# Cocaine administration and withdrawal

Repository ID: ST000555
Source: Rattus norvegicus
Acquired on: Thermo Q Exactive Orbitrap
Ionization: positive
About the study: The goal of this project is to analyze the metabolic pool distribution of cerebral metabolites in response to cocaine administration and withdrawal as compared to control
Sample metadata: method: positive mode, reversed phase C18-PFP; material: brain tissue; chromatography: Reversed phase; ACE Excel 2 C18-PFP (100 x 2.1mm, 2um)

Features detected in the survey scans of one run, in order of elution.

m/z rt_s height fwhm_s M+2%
680.1 171 1.0e5 3 -
605.5 171 6.2e4 5 -
340.3 171 5.0e4 4 -
665.0 171 3.0e4 7 -
649.7 171 3.0e4 6 -
581.5 171 2.7e4 5 -
862.8 171 2.7e4 5 -
980.3 171 2.5e4 4 -
237.2 171 3.9e4 2 -
426.3 171 3.5e4 4 -
987.6 171 3.4e4 2 -
315.3 171 3.1e4 4 -
977.2 171 2.8e4 5 -
408.2 171 2.6e4 4 -
768.9 171 2.6e4 2 -
842.5 171 2.5e4 4 -
271.1 172 8.6e4 2 -
333.2 172 3.6e4 3 -
287.2 172 2.6e4 2 -
709.8 172 7.0e4 5 -
526.7 172 6.2e4 5 -
437.2 172 3.3e4 5 -
523.5 172 2.7e4 5 -
732.8 172 2.7e4 5 -
276.2 172 2.6e4 4 -
399.3 172 8.2e4 3 -
717.4 172 6.5e4 3 -
475.9 172 6.0e4 2 -
702.1 172 5.8e4 4 -
774.9 172 4.9e4 2 -
751.5 172 4.3e4 3 -
754.8 172 4.1e4 3 -
806.1 172 3.7e4 2 -
397.0 172 3.5e4 4 -
646.5 172 3.5e4 2 -
898.5 172 3.2e4 3 -
476.9 173 4.2e4 3 -
728.7 173 2.6e4 4 -
95.6 173 7.7e4 4 -
546.9 173 5.2e4 3 -
594.8 173 4.3e4 5 -
305.3 173 3.3e4 2 -
281.2 173 3.0e4 5 -
829.2 173 2.8e4 4 -
602.0 174 1.1e5 2 -
674.8 174 1.0e5 3 -
789.6 174 6.9e4 2 -
570.9 174 5.3e4 3 -
401.6 174 4.7e4 5 -
781.1 174 3.8e4 2 -
278.2 174 3.4e4 2 -
884.8 174 3.0e4 4 -
627.1 174 3.0e4 3 -
125.2 174 3.0e4 44 -
941.8 174 2.9e4 2 -
241.2 174 2.9e4 3 -
708.1 174 2.8e4 2 -
451.1 174 2.8e4 3 -
844.1 174 2.6e4 2 -
674.5 174 9.9e4 3 -
675.1 174 7.0e4 3 -
592.2 174 6.3e4 3 -
570.6 174 6.1e4 3 -
568.8 174 4.6e4 2 -
760.3 174 4.4e4 4 -
235.3 174 3.6e4 3 -
778.1 174 3.0e4 4 -
474.3 174 2.5e4 4 -
592.5 175 7.5e4 4 -
972.4 175 6.4e4 5 -
467.5 175 5.6e4 3 -
999.7 175 3.9e4 5 -
327.2 175 3.3e4 3 -
700.2 175 4.7e4 4 -
624.9 175 4.1e4 2 -
534.9 175 4.0e4 2 -
623.9 175 3.3e4 6 -
812.8 175 2.5e4 2 -
634.6 175 2.5e4 3 -
642.3 175 3.6e4 2 -
789.1 175 3.4e4 4 -
654.7 175 2.6e4 3 -
755.9 176 5.0e4 4 -
574.9 176 4.8e4 3 -
373.2 176 4.4e4 4 -
767.3 176 2.9e4 2 -
529.2 176 2.7e4 3 -
942.4 176 2.7e4 3 -
460.2 176 2.5e4 3 -
818.3 176 4.8e4 2 -
695.5 176 4.6e4 3 -
584.2 176 3.9e4 2 -
736.2 176 3.2e4 3 -
546.5 176 3.2e4 5 -
566.5 176 3.1e4 4 -
935.0 176 3.1e4 2 -
372.2 176 2.9e4 4 -
681.9 176 2.8e4 3 -
822.3 176 2.8e4 3 -
768.6 176 2.6e4 5 -
713.3 176 2.5e4 7 -
513.7 177 3.3e4 4 -
771.5 177 3.0e4 2 -
299.3 177 2.9e4 2 -
679.7 177 2.8e4 5 -
483.1 177 2.5e4 4 -
301.2 177 5.2e4 2 -
387.4 177 4.4e4 3 -
615.0 177 4.3e4 4 -
563.9 177 4.3e4 2 -
970.7 177 4.3e4 5 -
855.6 177 4.0e4 3 -
613.9 177 3.7e4 5 -
843.2 177 3.3e4 3 -
411.8 177 3.3e4 2 -
526.0 177 2.9e4 4 -
275.2 177 2.7e4 4 -
926.7 177 2.6e4 2 -
438.8 177 1.1e5 2 -
876.9 177 5.2e4 3 -
755.5 177 4.6e4 3 -
969.3 177 4.3e4 3 -
413.6 177 3.6e4 2 -
614.4 177 3.1e4 3 -
646.1 177 3.0e4 5 -
779.1 177 2.7e4 5 -
702.0 178 6.7e4 3 19
877.4 178 5.6e4 4 -
904.4 178 5.6e4 2 -
747.8 178 4.6e4 4 -
659.8 178 3.9e4 3 -
307.2 178 3.9e4 3 -
437.3 178 3.3e4 3 -
779.7 178 3.2e4 3 -
647.5 178 2.9e4 2 -
885.0 178 8.5e4 2 -
702.4 178 8.5e4 4 -
142.2 178 7.7e4 2 -
877.8 178 6.5e4 3 -
746.0 178 6.1e4 2 -
415.3 178 5.3e4 2 -
519.8 178 4.1e4 4 -
613.4 178 3.3e4 8 -
737.7 178 3.2e4 2 -
853.6 178 3.1e4 4 -
809.5 178 2.9e4 2 -
583.5 178 2.9e4 4 -
477.9 178 2.7e4 2 -
479.8 179 7.7e4 3 -
233.2 179 5.9e4 2 -
817.0 179 2.8e4 4 -
918.4 179 2.7e4 4 -
697.1 179 8.3e4 2 -
810.7 179 7.0e4 3 -
341.4 179 6.3e4 3 -
210.0 179 5.0e4 9 -
995.3 179 4.4e4 4 -
131.2 179 4.3e4 44 -
871.1 179 3.6e4 3 -
633.7 179 3.4e4 5 -
638.6 179 3.4e4 5 -
718.3 179 3.0e4 3 -
660.1 179 3.0e4 2 -
717.2 179 2.9e4 6 -
746.7 179 2.7e4 2 -
508.2 179 2.5e4 3 -
206.1 179 2.5e4 9 -
805.9 179 2.5e4 8 -
444.9 179 9.3e4 3 -
729.7 179 7.8e4 3 -
871.4 179 2.9e4 2 -
566.3 179 2.6e4 5 -
687.5 179 2.6e4 2 -
610.1 179 2.5e4 3 -
666.7 180 9.0e4 3 -
729.1 180 7.9e4 2 -
640.4 180 4.0e4 4 -
911.6 180 3.7e4 2 -
538.9 180 3.1e4 5 -
801.5 180 2.5e4 3 -
262.2 180 4.6e4 2 -
659.3 180 2.6e4 6 -
254.0 181 7.1e4 3 -
243.2 181 6.0e4 3 -
255.1 181 2.8e4 7 -
596.0 181 1.1e5 4 -
329.2 181 3.5e4 6 -
675.3 181 2.5e4 4 -
794.0 182 6.9e4 4 -
162.0 182 6.0e4 34 -
838.6 182 4.2e4 2 -
799.8 182 3.3e4 3 -
812.7 182 2.8e4 5 -
559.6 182 6.8e4 3 -
795.0 182 6.1e4 2 -
248.2 182 3.2e4 2 -
660.9 182 2.6e4 6 -
618.0 182 1.0e5 2 -
684.7 182 9.6e4 2 -
280.2 182 6.4e4 2 -
607.3 182 6.2e4 3 -
608.1 182 4.0e4 4 -
328.0 182 3.9e4 2 -
793.2 182 3.6e4 3 -
606.5 182 3.5e4 3 -
801.9 182 3.3e4 1 -
462.3 182 3.1e4 5 -
346.2 183 7.9e4 2 -
216.1 183 7.6e4 3 -
347.2 183 5.5e4 3 -
273.2 183 4.3e4 2 -
229.1 183 4.0e4 2 -
792.7 183 3.3e4 5 -
225.2 183 3.2e4 4 -
303.3 183 3.2e4 2 -
348.2 183 3.0e4 3 -
337.3 183 2.8e4 3 -
211.2 183 9.3e4 4 -
595.0 183 6.8e4 4 -
274.2 183 4.3e4 3 -
359.3 183 3.8e4 3 -
349.2 183 3.3e4 3 -
287.3 183 2.6e4 5 -
345.3 183 2.5e4 3 -
884.5 183 2.5e4 3 -
767.3 184 4.6e4 4 -
358.2 184 4.3e4 2 -
785.6 184 3.7e4 2 -
501.9 184 3.5e4 2 -
934.9 184 2.6e4 3 -
713.7 184 9.7e4 3 -
639.8 184 4.1e4 3 -
767.9 185 4.1e4 2 -
786.8 185 4.1e4 5 -
550.3 185 3.4e4 3 -
829.7 185 2.7e4 3 -
585.7 185 2.6e4 5 -
616.8 185 9.5e4 2 -
845.7 185 7.2e4 3 -
714.4 185 6.6e4 3 -
811.5 185 4.2e4 3 -
676.7 185 3.9e4 3 -
713.3 185 3.5e4 5 -
278.2 185 3.4e4 2 -
770.2 185 3.2e4 4 -
578.6 185 7.4e4 3 -
591.5 185 5.2e4 4 -
332.3 185 4.4e4 2 -
459.3 185 3.9e4 2 -
846.1 186 6.4e4 4 -
867.2 186 4.5e4 4 -
586.0 186 3.1e4 3 -
95.6 186 5.8e4 10 -
783.1 186 2.5e4 3 -
172.2 187 5.3e4 11 -
872.5 187 5.1e4 2 -
774.9 187 4.6e4 3 -
620.6 187 4.3e4 2 -
788.1 187 3.9e4 3 -
931.5 187 3.1e4 5 -
858.9 187 2.5e4 3 -
275.1 187 9.3e4 3 -
813.5 187 7.3e4 2 -
858.3 187 4.4e4 3 -
582.1 187 2.9e4 3 -
261.2 188 3.1e4 3 -
873.2 188 2.7e4 3 -
256.1 188 3.4e4 3 -
614.2 188 4.9e4 2 -
795.5 188 4.5e4 5 -
868.1 188 3.4e4 3 -
723.0 188 2.9e4 3 -
170.9 189 1.1e5 2 -
156.1 189 6.4e4 2 -
161.1 189 6.1e4 5 -
283.9 189 5.5e4 3 -
155.2 189 4.8e4 32 -
567.5 189 4.6e4 2 -
992.0 189 3.0e4 6 -
860.9 189 2.8e4 4 -
404.9 189 2.6e4 2 -
138.2 189 9.2e4 2 -
348.2 189 7.1e4 2 -
283.4 189 6.2e4 3 -
796.0 189 5.3e4 3 -
823.1 189 4.4e4 2 -
325.1 189 4.0e4 1 -
285.0 189 3.1e4 3 -
317.2 189 2.9e4 2 -
921.0 189 2.9e4 4 -
347.3 189 2.8e4 5 -
297.2 189 2.7e4 5 -
881.6 190 6.5e4 3 -
822.5 190 4.0e4 3 -
930.8 190 3.0e4 6 -
568.9 190 1.1e5 2 -
104.2 190 5.3e4 71 -
564.2 190 5.1e4 3 -
304.2 190 3.7e4 5 -
796.4 190 3.2e4 2 -
548.7 190 3.1e4 2 -
506.3 190 2.8e4 3 -
623.5 190 2.5e4 7 -
143.2 190 3.1e4 75 -
596.6 190 2.5e4 3 -
293.2 191 1.1e5 2 -
594.3 191 4.1e4 2 -
852.3 191 2.9e4 3 -
249.2 191 7.5e4 4 -
695.1 191 4.6e4 3 -
277.1 191 4.2e4 5 -
622.9 191 3.8e4 3 -
638.6 191 3.1e4 2 -
737.1 192 4.2e4 3 -
804.2 192 3.0e4 3 -
981.4 192 2.9e4 3 -
736.5 192 1.0e5 3 -
228.1 192 3.1e4 5 -
319.3 193 9.6e4 2 -
359.3 193 4.4e4 3 -
878.6 193 4.0e4 2 -
503.2 193 3.3e4 2 -
525.4 193 3.0e4 2 -
666.6 193 2.9e4 3 -
360.3 193 2.6e4 3 -
263.3 193 7.4e4 2 -
641.9 193 3.8e4 4 -
587.4 193 2.8e4 3 -
815.9 193 3.3e4 2 -
794.6 193 2.6e4 2 -
232.1 194 4.3e4 4 -
583.1 194 4.2e4 4 -
621.3 194 3.9e4 3 -
362.1 194 3.4e4 2 -
361.2 194 2.8e4 5 -
306.1 194 2.8e4 3 -
378.2 194 2.7e4 2 -
771.0 194 2.5e4 4 -
881.2 194 8.5e4 3 -
863.1 194 8.0e4 3 -
647.5 194 5.1e4 3 -
313.1 194 3.0e4 4 -
721.0 194 2.9e4 2 -
626.5 194 2.8e4 2 -
370.3 194 2.6e4 3 -
625.8 195 4.4e4 3 -
850.3 195 3.3e4 4 -
762.9 195 3.3e4 2 -
898.2 195 2.5e4 4 -
496.2 195 3.5e4 3 -
495.2 195 3.0e4 3 -
861.3 195 2.9e4 3 -
144.3 195 2.9e4 17 -
816.7 196 3.2e4 5 -
607.1 196 5.8e4 2 -
315.2 196 5.1e4 2 -
316.2 196 3.1e4 3 -
328.3 196 2.8e4 3 -
550.4 196 3.8e4 4 -
638.4 196 3.8e4 4 -
735.3 196 3.0e4 3 -
195.1 197 8.1e4 35 -
194.1 197 7.6e4 3 -
546.9 197 6.3e4 2 -
177.0 197 5.1e4 14 -
334.2 197 4.8e4 3 -
546.3 197 4.0e4 3 -
368.1 197 3.2e4 3 -
193.3 197 2.7e4 4 -
266.1 197 2.6e4 3 -
762.4 197 2.5e4 9 -
192.2 198 3.1e4 3 -
247.3 198 5.1e4 3 -
213.0 198 5.1e4 6 -
296.2 198 3.1e4 3 -
291.2 198 2.9e4 3 -
295.2 198 2.8e4 3 -
248.1 199 8.4e4 2 -
275.2 199 3.4e4 3 -
206.2 199 3.3e4 16 -
303.3 199 4.7e4 2 -
340.2 199 3.2e4 4 -
462.3 200 5.5e4 2 -
463.4 200 3.8e4 2 -
333.2 200 2.9e4 4 -
356.8 200 2.6e4 5 -
214.0 201 6.8e4 5 -
278.1 201 5.9e4 2 -
173.1 201 5.6e4 31 -
831.6 201 2.5e4 3 -
280.2 202 5.9e4 3 -
141.2 202 4.3e4 38 -
875.9 202 2.9e4 1 -
123.2 202 2.6e4 48 -
197.1 202 9.9e4 5 -
265.2 202 5.1e4 2 -
350.1 202 3.9e4 3 -
594.3 202 3.5e4 2 -
701.3 202 3.4e4 4 -
343.1 202 5.4e4 2 -
